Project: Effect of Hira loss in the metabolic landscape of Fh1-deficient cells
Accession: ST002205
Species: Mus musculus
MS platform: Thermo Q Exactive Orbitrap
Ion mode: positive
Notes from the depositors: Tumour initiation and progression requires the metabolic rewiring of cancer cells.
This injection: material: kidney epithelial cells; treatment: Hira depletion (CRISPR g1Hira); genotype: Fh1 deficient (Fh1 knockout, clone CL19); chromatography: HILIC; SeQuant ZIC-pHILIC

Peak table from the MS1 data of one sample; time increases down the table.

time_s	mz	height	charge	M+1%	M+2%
567	120.081	2.5e5	-	-	-
567	428.274	2.4e5	-	-	-
567	658.247	2.4e5	-	-	-
567	300.201	2.3e5	-	-	-
567	110.060	2.1e5	-	-	-
568	402.143	1.2e6	-	-	-
568	290.134	1.1e6	-	-	-
568	447.159	5.0e5	-	-	-
568	82.052	4.4e5	-	-	-
568	129.102	3.7e5	-	-	-
568	445.666	2.5e5	-	-	-
568	200.173	2.2e5	-	-	-
569	275.103	4.8e5	-	-	-
569	139.050	4.2e5	-	-	-
569	144.085	3.7e5	-	-	-
569	156.085	2.5e5	-	-	-
569	162.043	2.4e5	-	-	-
570	279.159	6.2e5	-	-	-
570	136.022	4.9e5	-	-	-
570	100.076	3.8e5	-	-	-
570	125.107	3.7e5	-	-	-
570	244.118	3.2e5	-	-	-
570	405.199	2.9e5	-	-	-
570	286.201	2.9e5	-	-	-
570	383.204	2.6e5	-	-	-
570	374.062	2.2e5	-	-	-
570	99.055	2.2e5	-	-	-
570	205.143	2.1e5	-	-	-
570	224.185	2.1e5	-	-	-
572	212.081	1.4e6	-	-	-
572	257.149	1.3e6	-	-	-
572	86.060	1.0e6	-	-	-
572	239.138	9.4e5	1	18	-
572	157.170	7.1e5	-	-	-
572	113.090	5.9e5	-	-	-
572	212.114	5.3e5	-	-	-
572	332.999	4.5e5	-	-	-
572	169.097	3.3e5	-	-	-
572	193.133	3.2e5	-	-	-
572	151.123	2.3e5	-	-	-
572	154.086	2.3e5	-	-	-
572	212.061	2.1e5	-	-	-
573	88.076	1.9e6	-	-	-
573	146.980	1.4e6	-	-	-
573	74.060	9.4e5	-	-	-
573	123.055	7.1e5	-	-	-
573	276.196	7.1e5	-	-	-
573	231.133	7.0e5	-	-	-
573	178.059	6.4e5	-	-	-
573	105.074	4.5e5	-	-	-
573	231.123	4.5e5	-	-	-
573	186.221	4.2e5	-	-	-
573	126.102	4.0e5	-	-	-
573	140.011	3.9e5	-	-	-
573	385.196	3.8e5	-	-	-
573	100.112	3.7e5	-	-	-
573	198.124	3.6e5	-	-	-
573	136.087	3.4e5	-	-	-
573	261.159	3.3e5	-	-	-
573	168.113	3.2e5	-	-	-
573	88.112	3.2e5	-	-	-
573	195.122	3.2e5	-	-	-
573	89.071	3.2e5	-	-	-
573	161.092	3.1e5	-	-	-
573	128.082	2.9e5	-	-	-
573	166.086	2.9e5	-	-	-
573	127.086	2.7e5	-	-	-
573	180.102	2.7e5	-	-	-
573	92.071	2.6e5	-	-	-
573	151.086	2.6e5	-	-	-
573	309.129	2.6e5	-	-	-
573	173.092	2.5e5	-	-	-
573	232.117	2.4e5	-	-	-
573	253.179	2.2e5	-	-	-
573	221.138	2.2e5	-	-	-
573	153.066	2.1e5	-	-	-
574	349.117	2.3e6	1	17	-
574	241.154	1.0e6	-	-	-
574	187.107	1.0e6	-	-	-
574	84.044	9.3e5	-	-	-
574	190.107	8.2e5	-	-	-
574	168.069	5.4e5	-	-	-
574	401.247	4.4e5	-	-	-
574	170.092	4.0e5	-	-	-
574	158.154	3.2e5	-	-	-
574	212.015	3.1e5	-	-	-
574	233.113	2.8e5	-	-	-
574	370.233	2.7e5	-	-	-
574	299.161	2.7e5	-	-	-
574	624.312	2.5e5	-	-	-
574	136.062	2.4e5	-	-	-
574	275.258	2.4e5	-	-	-
574	112.076	2.3e5	-	-	-
574	388.196	2.2e5	-	-	-
574	72.081	2.2e5	-	-	-
574	216.066	2.2e5	-	-	-
574	212.063	2.2e5	-	-	-
574	177.054	2.2e5	-	-	-
575	126.055	5.2e5	-	-	-
575	506.205	2.8e5	-	-	-
